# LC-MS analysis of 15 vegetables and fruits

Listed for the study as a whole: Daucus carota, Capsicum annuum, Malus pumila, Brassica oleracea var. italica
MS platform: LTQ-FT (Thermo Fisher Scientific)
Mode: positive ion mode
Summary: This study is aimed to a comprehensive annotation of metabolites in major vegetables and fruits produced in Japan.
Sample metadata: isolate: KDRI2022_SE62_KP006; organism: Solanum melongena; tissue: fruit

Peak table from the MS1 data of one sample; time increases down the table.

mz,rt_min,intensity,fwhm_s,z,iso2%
465.321,94.06,1.2e5,29,1,-
496.369,94.06,8.9e4,23,1,-
503.276,94.06,7.1e4,26,1,10
487.303,94.06,5.1e4,23,1,-
447.310,94.06,1.4e4,36,-,-
535.373,94.06,1.3e4,21,-,-
325.238,94.15,4.2e4,40,1,-
641.407,94.15,1.4e4,23,1,-
637.446,94.27,1.4e4,61,-,-
650.472,94.27,1.3e4,21,-,-
586.458,94.27,1.3e4,19,-,-
652.494,94.34,2.1e4,35,-,-
386.289,94.34,1.1e4,26,-,-
279.232,94.41,7.2e4,53,1,-
643.418,94.41,2.5e4,42,1,-
787.423,94.41,1.7e4,51,1,-
660.397,94.41,1.5e4,40,-,-
714.461,94.41,1.4e4,23,-,-
275.201,94.41,1.4e4,55,-,-
640.558,94.41,1.4e4,20,-,-
514.374,94.48,5.5e4,23,1,-
497.344,94.48,4.5e4,15,-,-
535.301,94.48,2.1e4,23,1,-
528.389,94.48,2.0e4,23,-,-
653.520,94.48,1.6e4,234,-,-
519.329,94.48,1.5e4,23,-,-
649.868,94.48,1.2e4,42,-,-
804.449,94.54,1.3e4,53,-,-
957.521,94.65,1.5e4,177,-,-
338.269,94.73,2.1e4,46,-,-
964.818,94.73,1.3e4,24,-,-
297.242,94.80,1.2e5,53,1,-
307.262,94.80,2.3e4,21,-,-
672.417,94.80,1.7e4,26,-,-
634.428,94.80,1.2e4,26,-,-
482.321,94.88,7.6e4,26,1,-
467.336,95.03,2.6e4,33,-,-
309.242,95.03,2.5e4,33,-,-
958.532,95.03,1.2e4,63,-,-
670.438,95.03,1.1e4,100,-,-
353.268,95.11,1.2e5,24,1,-
522.355,95.11,1.0e5,88,1,6
643.496,95.11,4.4e4,110,-,-
647.544,95.11,3.6e4,24,1,-
335.257,95.11,1.8e4,20,-,-
648.450,95.11,1.8e4,100,-,-
607.457,95.11,1.7e4,96,-,-
589.447,95.11,1.7e4,100,-,-
656.528,95.11,1.5e4,36,-,-
664.423,95.11,1.5e4,89,-,-
654.519,95.11,1.2e4,50,-,-
496.368,95.19,6.3e4,24,1,-
503.276,95.19,4.7e4,32,1,-
482.349,95.28,1.2e5,28,1,-
293.211,95.28,5.8e4,54,1,-
291.232,95.28,4.3e4,23,-,-
487.303,95.28,3.0e4,32,1,-
275.200,95.28,1.5e4,28,-,-
510.383,95.28,1.2e4,24,-,-
367.284,95.28,1.2e4,96,-,-
383.278,95.36,4.0e4,59,-,-
974.544,95.36,1.5e4,101,-,-
964.821,95.36,1.5e4,41,-,-
843.092,95.50,1.8e4,176,-,-
325.237,95.56,3.6e4,29,-,-
507.367,95.56,1.8e4,50,-,-
540.389,95.56,1.5e4,26,-,-
649.864,95.56,1.2e4,21,-,-
507.306,95.56,1.2e4,28,-,-
297.206,95.64,2.6e4,28,-,-
673.219,95.64,2.4e4,47,-,-
486.378,95.64,2.1e4,21,-,-
750.201,95.64,2.0e4,168,-,-
279.195,95.64,1.7e4,28,-,-
500.391,95.64,1.2e4,24,-,-
686.445,95.72,2.8e4,53,-,-
283.263,95.72,2.4e4,74,-,-
674.480,95.72,1.5e4,102,-,-
707.377,95.72,1.5e4,27,-,-
962.238,95.72,1.3e4,30,-,-
662.409,95.72,1.3e4,27,-,-
514.374,95.80,1.3e4,33,-,-
496.337,95.85,2.7e4,102,-,-
684.203,95.90,4.2e4,427,1,57
996.704,95.90,1.5e4,19,-,-
647.449,95.94,3.1e4,91,1,-
656.540,95.94,1.3e4,72,1,-
642.494,95.98,1.0e5,115,-,-
663.419,95.98,4.3e4,89,-,-
654.443,95.98,2.3e4,65,-,-
607.463,95.98,1.6e4,65,-,-
658.484,96.04,1.6e4,57,-,-
748.641,96.04,1.6e4,72,-,-
670.496,96.04,1.5e4,40,-,-
656.463,96.12,5.2e4,36,1,-
677.409,96.12,1.7e4,69,1,-
331.203,96.12,1.5e4,21,-,-
482.323,96.20,7.3e4,47,-,-
952.680,96.26,2.9e4,33,1,-
586.417,96.26,1.3e4,19,-,-
643.423,96.31,2.9e4,78,-,-
653.503,96.31,1.8e4,51,-,-
604.431,96.31,1.8e4,23,-,-
353.268,96.36,5.0e4,24,1,-
647.543,96.36,3.2e4,24,1,-
483.326,96.36,2.0e4,51,-,-
428.337,96.36,1.2e4,318,-,-
654.431,96.40,1.7e4,28,-,-
675.748,96.44,2.6e4,66,-,-
465.320,96.44,1.8e4,28,-,-
526.374,96.44,1.7e4,41,-,-
402.293,96.44,1.4e4,73,-,-
962.246,96.44,1.2e4,51,-,-
661.407,96.47,6.1e4,28,1,-
407.278,96.47,2.1e4,21,-,-
571.437,96.47,1.2e4,35,-,-
654.505,96.53,4.6e4,24,1,-
645.437,96.53,3.1e4,35,-,-
401.290,96.58,5.0e4,98,-,-
908.660,96.66,6.0e4,24,1,-
929.583,96.66,1.4e4,24,1,-
449.267,96.66,1.3e4,162,-,-
524.382,96.66,1.1e4,15,-,-
512.360,96.72,2.2e4,31,-,-
653.498,96.72,1.8e4,39,-,-
359.261,96.79,1.7e4,369,-,-
641.389,96.79,1.4e4,43,-,-
620.457,96.83,3.2e4,42,-,-
502.330,96.83,2.9e4,16,-,-
485.303,96.83,1.8e4,17,-,-
713.578,96.83,1.6e4,24,-,-
951.848,96.83,1.2e4,57,-,-
649.882,96.83,1.2e4,57,-,-
596.311,96.88,4.5e4,75,1,-
674.441,96.88,3.5e4,20,-,-
750.202,96.88,2.1e4,34,-,-
964.821,96.88,1.6e4,70,-,-
634.478,96.88,1.4e4,42,-,-
873.560,96.88,1.2e4,51,-,-
636.445,96.93,7.2e4,91,1,-
579.283,96.93,5.8e4,66,-,-
650.465,96.93,3.1e4,60,1,-
617.239,96.93,1.4e4,66,-,-
688.513,96.93,1.3e4,51,-,-
561.274,96.93,1.3e4,73,-,-
864.626,96.99,1.3e5,27,1,-
885.559,96.99,3.1e4,31,1,28
652.413,96.99,1.3e4,57,-,-
366.300,97.07,6.3e4,25,1,-
688.523,97.07,1.4e4,47,1,-
299.258,97.07,1.3e4,39,-,-
700.223,97.07,1.2e4,64,-,-
500.358,97.13,3.8e4,15,1,-
406.243,97.13,1.8e4,22,-,-
580.288,97.13,1.7e4,73,-,-
567.404,97.19,3.1e4,43,-,-
551.405,97.19,1.7e4,21,-,-
649.859,97.19,1.1e4,40,-,-
638.463,97.24,1.4e5,43,1,-
489.319,97.24,1.1e5,26,1,-
295.227,97.24,9.1e4,31,1,-
603.426,97.24,4.8e4,35,-,-
537.389,97.24,4.4e4,21,1,-
449.326,97.24,4.4e4,31,1,-
585.415,97.24,3.6e4,55,1,-
667.175,97.24,2.0e4,97,-,-
654.513,97.24,1.7e4,21,-,-
512.393,97.30,3.9e4,21,1,-
677.018,97.30,3.0e4,181,-,-
541.969,97.30,1.3e4,16,-,-
841.529,97.36,4.3e4,27,1,22
803.573,97.36,1.8e4,27,-,-
834.615,97.36,1.6e4,20,-,-
539.969,97.36,1.4e4,16,-,-
674.489,97.36,1.2e4,30,-,-
584.410,97.36,1.1e4,104,-,-
702.213,97.43,3.7e4,73,1,45
698.219,97.43,1.6e4,219,-,-
583.402,97.43,1.5e4,48,-,-
716.231,97.43,1.3e4,30,-,-
825.557,97.43,1.3e4,16,-,-
908.600,97.43,1.1e4,23,-,-
640.556,97.51,2.5e4,102,-,-
601.410,97.51,2.4e4,106,-,-
668.177,97.51,1.4e4,60,-,-
463.305,97.51,1.3e4,30,-,-
654.443,97.57,2.1e4,106,1,-
407.278,97.57,1.4e4,23,-,-
438.321,97.57,1.3e4,19,-,-
323.258,97.65,2.6e4,39,-,-
614.737,97.65,2.5e4,396,-,-
305.247,97.65,2.4e4,36,-,-
329.159,97.74,7.2e4,23,1,-
797.503,97.74,6.0e4,27,1,20
279.232,97.74,5.1e4,23,1,-
425.214,97.74,5.1e4,19,1,-
487.302,97.74,4.9e4,27,1,-
361.222,97.74,4.5e4,27,-,-
441.188,97.74,4.1e4,23,-,-
759.547,97.74,3.6e4,27,-,-
